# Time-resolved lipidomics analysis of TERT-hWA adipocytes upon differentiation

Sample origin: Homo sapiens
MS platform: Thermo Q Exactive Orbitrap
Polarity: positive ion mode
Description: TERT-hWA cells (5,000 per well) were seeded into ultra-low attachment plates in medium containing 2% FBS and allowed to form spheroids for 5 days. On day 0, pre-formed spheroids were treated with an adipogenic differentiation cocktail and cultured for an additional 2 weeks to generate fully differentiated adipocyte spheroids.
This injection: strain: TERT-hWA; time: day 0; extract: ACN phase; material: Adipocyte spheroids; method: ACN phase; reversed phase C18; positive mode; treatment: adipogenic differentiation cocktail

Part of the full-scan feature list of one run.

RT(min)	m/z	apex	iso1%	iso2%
24.46	585.4774	4.8e4	-	-
24.50	400.2976	6.0e4	-	-
24.50	427.2461	5.3e4	-	-
24.55	601.4721	5.6e4	-	-
24.55	833.2423	4.5e4	-	-
24.55	555.4665	4.4e4	-	-
24.59	310.9133	5.7e4	-	-
24.59	295.9427	5.2e4	-	-
24.59	286.2743	4.6e4	-	-
24.68	273.1390	6.1e4	-	-
24.68	498.4006	4.4e4	-	-
24.72	488.9563	7.5e4	-	-
24.77	261.1312	6.2e4	-	-
24.77	441.2107	5.0e4	-	-
24.77	283.9732	4.4e4	-	-
24.81	335.1748	8.3e4	-	-
24.81	429.3194	5.8e4	-	-
24.81	406.2807	4.4e4	-	-
24.86	274.1713	5.5e4	-	-
24.86	329.2304	5.4e4	-	-
24.86	555.1770	4.9e4	-	-
24.86	631.8095	4.7e4	-	-
24.86	487.3611	4.2e4	-	-
24.90	560.4236	5.9e4	-	-
24.90	787.8415	5.4e4	-	-
24.90	257.2114	5.1e4	-	-
24.90	439.8721	4.9e4	-	-
24.95	269.0745	6.2e4	-	-
24.95	344.1857	5.4e4	-	-
24.95	291.1937	5.1e4	-	-
24.95	538.1467	4.9e4	-	-
24.99	339.1782	5.3e4	-	-
24.99	672.7779	4.5e4	-	-
24.99	409.9186	4.1e4	-	-
25.04	369.2978	6.0e4	-	-
25.08	359.8592	6.6e4	-	-
25.08	276.1809	6.5e4	-	-
25.08	310.9132	5.6e4	-	-
25.08	353.2301	4.8e4	-	-
25.13	353.1940	5.5e4	-	-
25.17	563.8221	4.9e4	-	-
25.22	367.2102	5.1e4	-	-
25.22	279.1940	4.8e4	-	-
25.22	252.2173	4.7e4	-	-
25.22	341.2669	4.6e4	-	-
25.22	659.5139	4.4e4	-	-
25.26	300.1138	5.6e4	-	-
25.26	334.2951	4.6e4	-	-
25.30	556.9442	5.3e4	-	-
25.30	568.3256	4.1e4	-	-
25.35	420.9686	9.1e4	-	-
25.35	258.2068	5.8e4	-	-
25.39	305.1722	5.6e4	-	-
25.39	341.0937	5.2e4	-	-
25.39	384.3473	5.1e4	-	-
25.39	413.3230	4.6e4	-	-
25.39	286.2744	4.5e4	-	-
25.44	355.1733	4.6e4	-	-
25.48	638.6569	5.1e4	-	-
25.48	886.7679	4.8e4	-	-
25.48	301.9883	4.8e4	-	-
25.48	280.1756	4.5e4	-	-
25.57	316.2121	5.2e4	-	-
25.57	253.1208	5.2e4	-	-
25.57	291.1570	5.0e4	-	-
25.57	336.2384	4.2e4	-	-
25.61	297.2792	4.8e4	-	-
25.61	257.1748	4.4e4	-	-
25.66	441.2105	5.6e4	-	-
25.66	374.3270	5.4e4	-	-
25.66	556.9442	5.3e4	-	-
25.66	429.3195	5.0e4	-	-
25.66	311.2948	4.6e4	-	-
25.70	357.2040	4.6e4	-	-
25.70	268.1991	4.5e4	-	-
25.74	427.2461	4.5e4	-	-
25.79	387.1361	5.8e4	-	-
25.79	307.1521	4.6e4	-	-
25.83	267.2687	5.8e4	-	-
25.88	538.8004	5.5e4	-	-
25.88	295.9426	5.2e4	-	-
25.88	568.3252	4.9e4	-	-
25.88	307.3042	4.5e4	-	-
25.92	344.1857	6.3e4	-	-
25.97	777.8129	4.5e4	-	-
26.01	284.2667	1.1e5	-	-
26.01	555.4663	4.9e4	-	-
26.05	680.8670	6.6e4	-	-
26.05	439.8723	5.5e4	-	-
26.05	371.8850	4.7e4	-	-
26.05	408.3324	4.5e4	-	-
26.10	271.0331	5.4e4	-	-
26.10	762.8211	5.4e4	-	-
26.10	322.2954	5.0e4	-	-
26.14	339.1783	5.9e4	-	-
26.14	536.8035	5.6e4	-	-
26.14	606.7877	5.1e4	-	-
26.14	268.1992	4.8e4	-	-
26.19	265.1050	6.3e4	-	-
26.19	463.1317	6.0e4	-	-
26.19	301.1634	5.7e4	-	-
26.19	429.3196	5.3e4	-	-
26.19	752.7919	5.0e4	-	-
26.19	291.1568	4.9e4	-	-
26.19	256.1547	4.3e4	-	-
26.23	303.9852	5.2e4	-	-
26.23	446.8884	5.1e4	-	-
26.23	279.1942	5.1e4	-	-
26.23	371.1014	5.1e4	-	-
26.32	425.9070	4.7e4	-	-
26.32	285.2061	4.2e4	-	-
26.36	283.1755	6.4e4	-	-
26.36	267.2686	5.8e4	-	-
26.36	381.3412	5.5e4	-	-
26.36	478.9273	4.4e4	-	-
26.41	274.1715	4.7e4	-	-
26.45	462.1472	8.5e4	-	-
26.45	273.1390	5.6e4	-	-
26.50	672.5265	5.0e4	-	-
26.54	278.2693	9.2e4	-	-
26.54	323.1823	5.0e4	-	-
26.58	357.2035	4.9e4	-	-
26.58	281.2111	4.7e4	-	-
26.63	670.8380	6.1e4	-	-
26.63	409.9180	5.1e4	-	-
26.63	833.2429	5.0e4	-	-
26.67	300.1809	7.1e4	-	-
26.67	305.1723	5.2e4	-	-
26.72	291.1568	5.8e4	-	-
26.72	276.2618	5.3e4	-	-
26.72	646.4597	5.2e4	-	-
26.76	405.2643	5.0e4	-	-
26.81	319.2846	6.3e4	-	-
26.81	297.2058	5.5e4	-	-
26.81	418.2439	4.2e4	-	-
26.85	305.2525	1.3e5	-	-
26.85	329.2108	5.6e4	-	-
26.85	408.3325	5.0e4	-	-
26.89	276.8787	9.1e4	-	-
26.89	427.8471	8.2e4	-	-
26.89	476.4189	6.5e4	-	-
26.89	497.3981	6.0e4	-	-
26.89	585.4775	5.9e4	-	-
26.94	371.1014	7.2e4	-	-
26.94	456.8474	7.1e4	-	-
26.94	327.3819	6.6e4	-	-
26.98	260.1940	1.0e5	-	-
26.98	303.2897	8.9e4	-	-
26.98	346.2226	7.9e4	-	-
27.03	285.1692	7.8e4	-	-
27.03	336.2383	5.9e4	-	-
27.03	339.1783	5.9e4	-	-
27.03	555.4663	5.8e4	-	-
27.03	307.3042	5.6e4	-	-
27.03	290.2774	5.4e4	-	-
27.03	378.3213	5.0e4	-	-
27.03	306.2641	4.8e4	-	-
27.07	334.1863	1.5e5	-	-
27.07	338.2691	1.4e5	-	-
27.07	274.8817	1.2e5	-	-
27.07	311.2207	8.6e4	-	-
27.07	468.8155	8.6e4	-	-
27.07	341.0939	6.0e4	-	-
27.07	273.1390	5.7e4	-	-
27.07	344.0351	5.7e4	-	-
27.07	281.2110	5.4e4	-	-
27.12	562.5206	9.3e4	-	-
27.12	538.1643	9.0e4	-	-
27.12	310.2006	7.9e4	-	-
27.12	524.8347	6.3e4	-	-
27.12	344.1859	5.8e4	-	-
27.12	456.2302	5.7e4	-	-
27.12	334.2952	5.4e4	-	-
27.12	409.9182	5.1e4	-	-
27.16	422.3269	1.6e5	-	-
27.16	378.2128	1.4e5	-	-
27.16	644.4954	1.1e5	-	-
27.16	379.2531	8.1e4	-	-
27.16	301.1637	6.1e4	-	-
27.16	381.3412	6.1e4	-	-
27.16	328.2484	6.0e4	-	-
27.16	279.1943	5.6e4	-	-
27.16	344.2069	5.3e4	-	-
27.20	302.1965	1.2e5	-	-
27.20	297.1689	9.2e4	-	-
27.20	399.2002	7.6e4	-	-
27.20	267.2320	7.3e4	-	-
27.20	672.5266	5.5e4	-	-
27.25	256.2638	1.3e5	-	-
27.25	270.2795	1.1e5	-	-
27.25	257.0998	8.8e4	-	-
27.25	626.2125	7.1e4	-	-
27.25	286.2744	6.2e4	-	-
27.25	267.2686	6.2e4	-	-
27.25	538.1459	5.7e4	-	-
27.25	307.1519	5.0e4	-	-
27.25	659.5141	4.4e4	-	-
27.29	411.1728	1.3e5	-	-
27.29	289.1776	5.9e4	-	-
27.29	460.3062	5.2e4	-	-
